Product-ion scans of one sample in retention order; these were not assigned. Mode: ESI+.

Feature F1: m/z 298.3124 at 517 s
mz: 298.3140 | I: 100 / mz: 135.1164 | I: 13 / mz: 235.2414 | I: 9 / mz: 259.0182 | I: 9 / mz: 139.0735 | I: 8 / mz: 155.1031 | I: 8 / mz: 281.2477 | I: 7 / mz: 141.0886 | I: 6 / mz: 227.0870 | I: 5 / mz: 110.0639 | I: 5 / mz: 165.0884 | I: 5 / mz: 199.0610 | I: 4 / mz: 239.1223 | I: 4.

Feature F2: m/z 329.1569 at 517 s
mz: 329.1562 | I: 100 / mz: 183.0625 | I: 31 / mz: 327.1628 | I: 27 / mz: 207.1311 | I: 23 / mz: 149.0939 | I: 14 / mz: 98.9168 | I: 12 / mz: 256.1236 | I: 12 / mz: 177.0987 | I: 11 / mz: 327.2524 | I: 10 / mz: 197.0854 | I: 10 / mz: 153.0057 | I: 10 / mz: 294.9278 | I: 2.

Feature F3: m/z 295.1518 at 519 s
mz: 295.1479 | I: 100 / mz: 235.1238 | I: 35 / mz: 214.1545 | I: 34 / mz: 225.1105 | I: 26 / mz: 293.1399 | I: 26 / mz: 247.1254 | I: 25 / mz: 236.0975 | I: 23 / mz: 293.1671 | I: 22 / mz: 149.1020 | I: 15 / mz: 278.1719 | I: 13 / mz: 253.1451 | I: 12.

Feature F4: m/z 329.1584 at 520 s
mz: 329.1547 | I: 100 / mz: 327.1116 | I: 19 / mz: 137.0612 | I: 19 / mz: 327.1405 | I: 18 / mz: 95.0875 | I: 16 / mz: 327.1684 | I: 15 / mz: 312.1786 | I: 14 / mz: 109.0695 | I: 13 / mz: 215.1355 | I: 13 / mz: 327.2562 | I: 13 / mz: 286.0561 | I: 13 / mz: 127.0746 | I: 12 / mz: 175.1333 | I: 11 / mz: 291.2018 | I: 11 / mz: 252.9999 | I: 11 / mz: 255.1153 | I: 10 / mz: 195.1037 | I: 10 / mz: 313.1623 | I: 9.

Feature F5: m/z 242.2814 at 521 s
mz: 242.2832 | I: 100 / mz: 183.1058 | I: 12 / mz: 158.9651 | I: 11 / mz: 167.1000 | I: 6.

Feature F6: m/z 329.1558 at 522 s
mz: 327.2454 | I: 100 / mz: 169.1176 | I: 61 / mz: 239.2357 | I: 49 / mz: 257.1844 | I: 37 / mz: 273.1451 | I: 34 / mz: 253.1065 | I: 31 / mz: 271.1089 | I: 31 / mz: 282.2818 | I: 29 / mz: 269.2489 | I: 29 / mz: 327.1744 | I: 28 / mz: 157.1195 | I: 24 / mz: 256.1140 | I: 9.

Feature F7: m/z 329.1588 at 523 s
mz: 327.1566 | I: 100 / mz: 311.2108 | I: 69 / mz: 255.1324 | I: 65 / mz: 197.0860 | I: 59 / mz: 327.2119 | I: 45 / mz: 255.1044 | I: 36 / mz: 205.0419 | I: 31 / mz: 237.1138 | I: 30 / mz: 230.1625 | I: 22 / mz: 301.1314 | I: 21 / mz: 284.0974 | I: 13 / mz: 229.1492 | I: 10.

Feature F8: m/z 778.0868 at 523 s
mz: 693.9898 | I: 100 / mz: 778.0859 | I: 45 / mz: 175.1300 | I: 25 / mz: 736.0181 | I: 22 / mz: 675.9647 | I: 18 / mz: 165.9448 | I: 16 / mz: 390.3186 | I: 16 / mz: 365.2330 | I: 16 / mz: 694.9777 | I: 15 / mz: 495.2374 | I: 15 / mz: 233.1700 | I: 15 / mz: 101.0921 | I: 15 / mz: 371.1566 | I: 14 / mz: 121.1047 | I: 14 / mz: 561.9710 | I: 13 / mz: 327.9808 | I: 13 / mz: 236.9517 | I: 13 / mz: 263.9575 | I: 13.

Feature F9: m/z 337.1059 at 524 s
mz: 337.1046 | I: 100 / mz: 165.1364 | I: 6 / mz: 335.2213 | I: 5 / mz: 111.0411 | I: 5 / mz: 111.1169 | I: 5 / mz: 81.0335 | I: 4 / mz: 298.3065 | I: 3 / mz: 335.1453 | I: 3 / mz: 302.1967 | I: 3 / mz: 279.0740 | I: 3 / mz: 279.1920 | I: 3 / mz: 335.1853 | I: 3 / mz: 123.0386 | I: 3 / mz: 153.0542 | I: 3 / mz: 152.0279 | I: 3 / mz: 209.0738 | I: 3 / mz: 321.3200 | I: 2 / mz: 317.2171 | I: 2.

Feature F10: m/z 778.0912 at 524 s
mz: 693.9905 | I: 100 / mz: 117.0896 | I: 55 / mz: 435.2716 | I: 31 / mz: 736.0256 | I: 23 / mz: 561.9550 | I: 22 / mz: 429.9737 | I: 21 / mz: 694.9478 | I: 19 / mz: 198.9980 | I: 18 / mz: 233.1598 | I: 18 / mz: 246.9169 | I: 18 / mz: 302.1956 | I: 17 / mz: 317.9411 | I: 17 / mz: 458.7500 | I: 17 / mz: 736.0877 | I: 17 / mz: 481.2427 | I: 17 / mz: 175.0000 | I: 16 / mz: 521.9571 | I: 16 / mz: 245.9316 | I: 15.

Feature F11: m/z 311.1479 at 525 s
mz: 311.1514 | I: 100 / mz: 309.1681 | I: 50 / mz: 107.9657 | I: 29 / mz: 165.0554 | I: 21 / mz: 211.1612 | I: 21 / mz: 291.2693 | I: 19 / mz: 270.2831 | I: 18 / mz: 291.1971 | I: 16 / mz: 299.2409 | I: 15 / mz: 196.0656 | I: 15 / mz: 275.2309 | I: 13.

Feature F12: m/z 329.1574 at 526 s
mz: 329.1571 | I: 100 / mz: 286.9975 | I: 19 / mz: 101.0627 | I: 16 / mz: 327.1376 | I: 14 / mz: 327.2576 | I: 11 / mz: 111.0381 | I: 11 / mz: 258.9609 | I: 11 / mz: 255.1255 | I: 10 / mz: 252.1997 | I: 9 / mz: 139.1146 | I: 9 / mz: 165.0991 | I: 9 / mz: 296.1588 | I: 7 / mz: 115.0681 | I: 6 / mz: 282.2737 | I: 6 / mz: 247.2444 | I: 4.

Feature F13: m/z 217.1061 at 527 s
mz: 217.1093 | I: 100 / mz: 216.1162 | I: 19 / mz: 217.1667 | I: 18 / mz: 217.4542 | I: 4.

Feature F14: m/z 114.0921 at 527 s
mz: 114.0934 | I: 100 / mz: 114.4976 | I: 4.

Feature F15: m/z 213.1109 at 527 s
mz: 213.1102 | I: 100 / mz: 195.1136 | I: 26 / mz: 195.0831 | I: 21 / mz: 153.0957 | I: 18.

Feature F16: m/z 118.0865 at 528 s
mz: 118.0895 | I: 100 / mz: 118.0431 | I: 14 / mz: 118.1286 | I: 11 / mz: 117.0639 | I: 10 / mz: 117.9732 | I: 8 / mz: 118.1204 | I: 6.

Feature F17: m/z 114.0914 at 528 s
mz: 114.0915 | I: 100 / mz: 113.0738 | I: 13 / mz: 114.1256 | I: 13 / mz: 114.0287 | I: 3.

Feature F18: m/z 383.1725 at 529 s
mz: 383.1713 | I: 100 / mz: 381.1454 | I: 87 / mz: 338.3358 | I: 76 / mz: 123.0468 | I: 75 / mz: 381.1880 | I: 73 / mz: 252.1750 | I: 56 / mz: 353.1580 | I: 46 / mz: 255.1320 | I: 45 / mz: 323.1008 | I: 45 / mz: 209.0781 | I: 44 / mz: 365.2539 | I: 42 / mz: 364.3237 | I: 41 / mz: 223.0920 | I: 40 / mz: 262.0298 | I: 39 / mz: 321.2430 | I: 39 / mz: 311.1461 | I: 38 / mz: 337.3524 | I: 37 / mz: 339.3524 | I: 33.

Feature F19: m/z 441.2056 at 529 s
mz: 131.0583 | I: 100 / mz: 100.0880 | I: 82 / mz: 209.1076 | I: 74 / mz: 211.1093 | I: 72 / mz: 242.2905 | I: 71 / mz: 333.1886 | I: 71 / mz: 195.1107 | I: 62 / mz: 197.0683 | I: 62 / mz: 253.1426 | I: 62 / mz: 239.0917 | I: 60 / mz: 439.2309 | I: 58 / mz: 293.0378 | I: 57 / mz: 205.1697 | I: 52 / mz: 439.3894 | I: 46 / mz: 441.2110 | I: 46 / mz: 267.1604 | I: 43 / mz: 223.0965 | I: 39 / mz: 335.1709 | I: 37.

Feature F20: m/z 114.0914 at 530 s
mz: 114.0901 | I: 100 / mz: 114.0500 | I: 11 / mz: 114.1298 | I: 11.

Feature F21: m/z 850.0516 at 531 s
mz: 808.0051 | I: 100 / mz: 850.0555 | I: 48 / mz: 809.0004 | I: 21 / mz: 676.0020 | I: 11 / mz: 451.9521 | I: 7 / mz: 317.2192 | I: 6 / mz: 583.9673 | I: 6 / mz: 339.9311 | I: 6 / mz: 343.1734 | I: 5 / mz: 279.9324 | I: 5 / mz: 429.1792 | I: 5 / mz: 685.1395 | I: 5 / mz: 237.9847 | I: 4 / mz: 322.9338 | I: 4 / mz: 543.9623 | I: 4 / mz: 407.3576 | I: 4 / mz: 227.9242 | I: 4 / mz: 249.8978 | I: 4.

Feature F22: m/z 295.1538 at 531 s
mz: 109.1056 | I: 100 / mz: 237.1134 | I: 89 / mz: 82.9492 | I: 80 / mz: 98.0575 | I: 80 / mz: 235.1305 | I: 60 / mz: 266.1148 | I: 53 / mz: 205.0929 | I: 52 / mz: 222.1267 | I: 47 / mz: 279.2307 | I: 47 / mz: 254.9732 | I: 44 / mz: 111.0006 | I: 13.

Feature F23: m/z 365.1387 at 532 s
mz: 285.1634 | I: 100 / mz: 235.1245 | I: 95 / mz: 109.0650 | I: 91 / mz: 173.0504 | I: 89 / mz: 193.0528 | I: 88 / mz: 363.2030 | I: 85 / mz: 277.1591 | I: 81 / mz: 121.0616 | I: 71 / mz: 245.1010 | I: 69 / mz: 169.0788 | I: 61 / mz: 306.1464 | I: 59 / mz: 321.1659 | I: 54 / mz: 249.1031 | I: 45.

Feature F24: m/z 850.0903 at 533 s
mz: 808.0087 | I: 100 / mz: 675.9817 | I: 23 / mz: 809.0229 | I: 16 / mz: 543.9680 | I: 9 / mz: 523.9523 | I: 9 / mz: 457.2093 | I: 7 / mz: 552.0198 | I: 7 / mz: 233.1764 | I: 7 / mz: 379.0476 | I: 7 / mz: 412.9280 | I: 7 / mz: 223.1502 | I: 7 / mz: 319.9433 | I: 6 / mz: 656.0168 | I: 6 / mz: 327.2089 | I: 6 / mz: 847.6096 | I: 6 / mz: 573.1059 | I: 6 / mz: 131.0671 | I: 6 / mz: 329.9879 | I: 6.

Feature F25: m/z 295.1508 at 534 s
mz: 179.1180 | I: 100 / mz: 235.1420 | I: 100 / mz: 293.1316 | I: 96 / mz: 263.1308 | I: 80 / mz: 195.0994 | I: 74 / mz: 179.0684 | I: 70 / mz: 279.1100 | I: 66 / mz: 276.1715 | I: 64 / mz: 193.1617 | I: 61 / mz: 181.0965 | I: 55 / mz: 252.2240 | I: 49 / mz: 277.1921 | I: 46 / mz: 237.1509 | I: 28.

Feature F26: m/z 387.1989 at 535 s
mz: 385.2783 | I: 100 / mz: 123.1201 | I: 48 / mz: 311.2023 | I: 41 / mz: 385.1891 | I: 38 / mz: 329.1875 | I: 36 / mz: 385.2275 | I: 33 / mz: 190.8983 | I: 32 / mz: 342.2084 | I: 30 / mz: 123.0770 | I: 29 / mz: 369.2928 | I: 27 / mz: 320.0233 | I: 26 / mz: 256.1331 | I: 26 / mz: 196.1012 | I: 25 / mz: 361.1007 | I: 25 / mz: 297.0809 | I: 22 / mz: 255.1124 | I: 19 / mz: 298.1654 | I: 19 / mz: 295.1920 | I: 17.

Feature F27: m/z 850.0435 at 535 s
mz: 808.0070 | I: 100 / mz: 850.0536 | I: 67 / mz: 809.0064 | I: 20 / mz: 236.9596 | I: 17 / mz: 563.9672 | I: 17 / mz: 675.9897 | I: 13 / mz: 805.5223 | I: 13 / mz: 350.9725 | I: 12 / mz: 238.0944 | I: 10 / mz: 676.0242 | I: 10 / mz: 253.1240 | I: 10 / mz: 392.2540 | I: 10 / mz: 359.9425 | I: 9 / mz: 368.9813 | I: 8 / mz: 535.2819 | I: 8 / mz: 469.9699 | I: 8 / mz: 234.9615 | I: 8 / mz: 268.0080 | I: 7.

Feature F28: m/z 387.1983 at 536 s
mz: 387.2013 | I: 100 / mz: 385.2534 | I: 51 / mz: 351.2191 | I: 27 / mz: 385.2178 | I: 26 / mz: 255.1159 | I: 26 / mz: 182.0910 | I: 24 / mz: 191.0043 | I: 23 / mz: 295.1849 | I: 23 / mz: 304.3063 | I: 22 / mz: 172.9985 | I: 21 / mz: 181.0840 | I: 21 / mz: 385.3074 | I: 19 / mz: 197.1179 | I: 19 / mz: 219.0186 | I: 19 / mz: 293.1416 | I: 19 / mz: 270.2720 | I: 18 / mz: 329.1546 | I: 18 / mz: 121.0633 | I: 17.

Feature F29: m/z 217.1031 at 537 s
mz: 217.1054 | I: 100 / mz: 177.0447 | I: 20 / mz: 189.1072 | I: 15 / mz: 160.0783 | I: 14.

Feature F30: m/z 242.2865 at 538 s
mz: 242.2880 | I: 100 / mz: 184.1024 | I: 16 / mz: 227.1758 | I: 14 / mz: 223.1866 | I: 14 / mz: 85.1011 | I: 13 / mz: 225.1007 | I: 13 / mz: 225.1401 | I: 9.

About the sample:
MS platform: maXis
Sample: run type: blank
Project: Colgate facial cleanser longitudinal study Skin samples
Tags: Facial cleanser, skin, temporal
Accession: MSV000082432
